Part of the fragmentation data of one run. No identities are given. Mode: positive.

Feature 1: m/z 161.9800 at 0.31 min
m/z 156.975   100 | 157.976   6 | 138.964   6 | 118.086   4 | 102.055   3 | 161.980   2 | 70.065   2 | 98.060   2.

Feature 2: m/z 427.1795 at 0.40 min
m/z 427.180   100 | 356.143   42 | 296.122   22 | 338.133   7 | 315.711   4.

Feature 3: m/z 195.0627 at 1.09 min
m/z 135.044   100 | 58.066   38 | 84.960   20 | 136.047   12 | 172.952   10 | 195.063   6 | 102.970   6 | 107.049   4 | 104.131   3.

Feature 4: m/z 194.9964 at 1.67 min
m/z 135.044   100 | 58.066   31 | 84.960   17 | 136.047   13 | 56.965   11 | 169.017   7 | 187.027   7 | 194.996   5 | 188.925   4 | 64.977   4.

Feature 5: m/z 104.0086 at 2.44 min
m/z 97.008   100 | 78.997   18 | 99.003   7 | 60.987   6 | 58.066   3 | 84.960   3.

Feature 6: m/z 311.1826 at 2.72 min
m/z 311.182   100 | 265.085   13 | 283.095   8 | 231.125   7 | 110.900   5 | 50.991   5.

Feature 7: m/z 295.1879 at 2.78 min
m/z 295.188   100 | 278.175   11 | 277.084   4 | 72.081   4 | 242.294   3.

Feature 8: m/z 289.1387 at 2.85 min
m/z 289.139   100 | 90.977   35 | 62.982   9 | 277.166   5 | 87.075   5 | 50.993   4 | 50.077   4.

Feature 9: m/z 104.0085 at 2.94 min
m/z 97.008   100 | 78.997   19 | 99.003   9 | 60.987   7 | 58.065   4 | 84.960   3.

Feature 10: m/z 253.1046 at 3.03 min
m/z 253.106   100 | 234.149   28 | 206.154   23 | 207.158   8 | 235.152   7 | 85.928   6 | 60.920   5.

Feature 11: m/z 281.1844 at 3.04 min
m/z 281.184   100 | 264.160   39 | 253.086   6 | 74.961   5 | 279.160   5 | 74.956   5.

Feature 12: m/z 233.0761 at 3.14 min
m/z 233.077   100 | 215.066   21 | 107.086   8 | 56.965   8 | 84.960   8 | 197.892   7 | 93.070   6 | 138.018   6 | 74.041   6 | 88.924   6.

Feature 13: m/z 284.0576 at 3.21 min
m/z 261.042   100 | 267.102   19 | 107.049   15 | 225.091   13 | 243.032   11 | 249.090   10 | 221.097   9 | 225.021   8 | 237.091   6 | 187.005   6 | 262.045   6 | 279.053   5 | 145.065   5 | 151.977   4 | 284.058   3 | 207.081   3 | 72.937   3 | 173.060   3 | 239.107   3 | 55.935   3 | 260.048   3 | 108.053   3 | 90.948   2 | 179.085   2 | 265.085   2 | 128.963   2 | 184.113   2 | 238.095   2 | 97.109   2.

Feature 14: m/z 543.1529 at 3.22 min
m/z 355.086   100 | 373.096   87 | 373.057   26 | 355.048   20 | 325.074   18 | 343.086   16 | 374.101   11 | 303.091   11 | 356.087   11 | 285.078   10 | 329.069   8 | 245.071   7 | 151.004   6 | 188.848   6 | 294.862   6 | 90.889   5.

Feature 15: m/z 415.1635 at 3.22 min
m/z 245.070   100 | 263.080   55 | 415.164   31 | 227.059   27 | 246.073   5 | 264.084   4 | 209.048   3.

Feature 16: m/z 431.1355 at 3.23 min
m/z 261.042   100 | 243.030   13 | 413.124   11 | 431.137   11 | 123.041   9 | 209.079   9 | 279.054   7 | 181.910   7 | 262.046   6 | 79.041   6 | 119.159   6 | 107.848   5 | 64.953   5 | 54.030   5 | 55.952   4.

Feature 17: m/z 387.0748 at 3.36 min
m/z 387.076   100 | 369.064   88 | 325.075   76 | 343.046   46 | 343.085   45 | 368.215   38 | 297.043   27 | 269.917   27 | 270.921   25 | 340.036   24.

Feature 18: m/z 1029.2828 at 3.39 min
m/z 387.075   100 | 369.064   99 | 343.085   48 | 325.075   35 | 388.079   12 | 370.066   8 | 249.045   6 | 240.749   5 | 185.958   5 | 286.692   5 | 71.048   4 | 68.888   4.

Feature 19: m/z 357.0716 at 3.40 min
m/z 339.061   100 | 357.071   40 | 340.065   11 | 211.035   7 | 209.079   5 | 209.020   5 | 288.095   4 | 303.173   3 | 319.055   3 | 355.074   3 | 106.965   3 | 219.172   3 | 123.043   3 | 81.070   3 | 73.038   3.

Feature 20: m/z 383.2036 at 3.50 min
m/z 383.208   100 | 365.196   8 | 234.040   7 | 379.906   6 | 82.874   6.

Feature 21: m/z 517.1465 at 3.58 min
m/z 517.148   100 | 473.159   11 | 419.982   6 | 455.858   6 | 355.120   6 | 123.141   5 | 220.177   5 | 86.999   4 | 76.022   4.

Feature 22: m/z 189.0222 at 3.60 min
m/z 56.965   100 | 145.041   28 | 154.046   14 | 153.038   5 | 189.022   4 | 171.116   3 | 107.025   3 | 181.018   3 | 169.017   2 | 105.070   2 | 184.004   2 | 136.036   2 | 119.086   2 | 72.960   2.

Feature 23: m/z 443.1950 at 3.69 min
m/z 259.085   100 | 277.096   75 | 443.195   35 | 241.075   26 | 160.097   8 | 260.091   5 | 427.101   4.

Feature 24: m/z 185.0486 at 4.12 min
m/z 185.048   100 | 56.965   27 | 84.960   22 | 117.070   11 | 50.945   5.

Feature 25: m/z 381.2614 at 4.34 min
m/z 381.265   100 | 298.855   5.

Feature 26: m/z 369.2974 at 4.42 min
m/z 369.298   100 | 209.079   13 | 287.213   7 | 278.922   6 | 205.845   6 | 53.910   5 | 171.212   5 | 55.915   4.

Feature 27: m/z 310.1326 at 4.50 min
m/z 287.117   100 | 305.127   91 | 269.106   51 | 251.095   12 | 213.080   9 | 288.119   7 | 231.091   7 | 239.096   7 | 257.107   6 | 306.131   5 | 81.070   4 | 107.086   3 | 69.070   3 | 93.070   3 | 79.054   2 | 310.136   2 | 270.108   2 | 97.102   2 | 95.086   2 | 83.086   2.

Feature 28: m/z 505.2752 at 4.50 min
m/z 275.123   100 | 467.259   13 | 276.127   11 | 253.140   7 | 442.835   6 | 87.893   5 | 122.983   5 | 61.937   4 | 139.857   4.

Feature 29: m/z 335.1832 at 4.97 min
m/z 335.183   100 | 254.751   6 | 125.051   5 | 224.141   5 | 52.993   4.

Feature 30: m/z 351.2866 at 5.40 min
m/z 351.287   100 | 189.090   6 | 317.028   6 | 166.205   5 | 80.102   5 | 110.031   5 | 140.081   5.

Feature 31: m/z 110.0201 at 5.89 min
m/z 87.004   100 | 96.009   13 | 77.999   9 | 88.004   6 | 97.010   4 | 90.948   4 | 72.938   4 | 67.055   3 | 86.006   2.

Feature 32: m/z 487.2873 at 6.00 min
m/z 487.286   100 | 405.057   7 | 258.785   6.

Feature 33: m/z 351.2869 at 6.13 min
m/z 351.287   100 | 293.136   13 | 65.954   6 | 63.901   6.

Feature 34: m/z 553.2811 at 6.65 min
m/z 553.281   100 | 523.267   26 | 525.280   6 | 342.997   5 | 269.106   5 | 184.875   4 | 79.051   4 | 63.895   3.

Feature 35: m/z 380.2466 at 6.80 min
m/z 339.220   100 | 357.230   60 | 321.210   43 | 340.225   14 | 375.239   12 | 358.234   10 | 270.226   6 | 307.271   6 | 270.190   5 | 81.977   5 | 91.949   4.

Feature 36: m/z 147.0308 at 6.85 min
m/z 124.015   100 | 123.964   19 | 142.025   13 | 122.019   5 | 97.008   5 | 64.928   3 | 147.031   3 | 119.086   2.

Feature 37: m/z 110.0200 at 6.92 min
m/z 87.004   100 | 96.009   12 | 77.999   10 | 88.004   7 | 67.055   5 | 97.010   4 | 81.070   3 | 72.937   3 | 90.947   3 | 79.054   2.

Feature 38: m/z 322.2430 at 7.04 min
m/z 322.243   100 | 235.132   9 | 284.076   8 | 176.044   6.

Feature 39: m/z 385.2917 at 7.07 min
m/z 385.294   100 | 123.042   14 | 348.287   11 | 237.111   6 | 232.187   6 | 137.058   6 | 267.712   5 | 55.978   5.

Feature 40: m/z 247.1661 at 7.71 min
m/z 124.087   100 | 165.114   8 | 242.098   6 | 100.093   6.

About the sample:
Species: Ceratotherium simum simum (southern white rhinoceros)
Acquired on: Q Exactive
Material: feces
Extract: methanol-water (1:1)
Health: healthy
Sex: female
Latitude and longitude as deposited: 32.88 N, 117.23 W
Method: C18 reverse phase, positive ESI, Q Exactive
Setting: zoo
Project: SD Zoo - Rhino fecal samples 2019
Tags: Rhino, fecal
MassIVE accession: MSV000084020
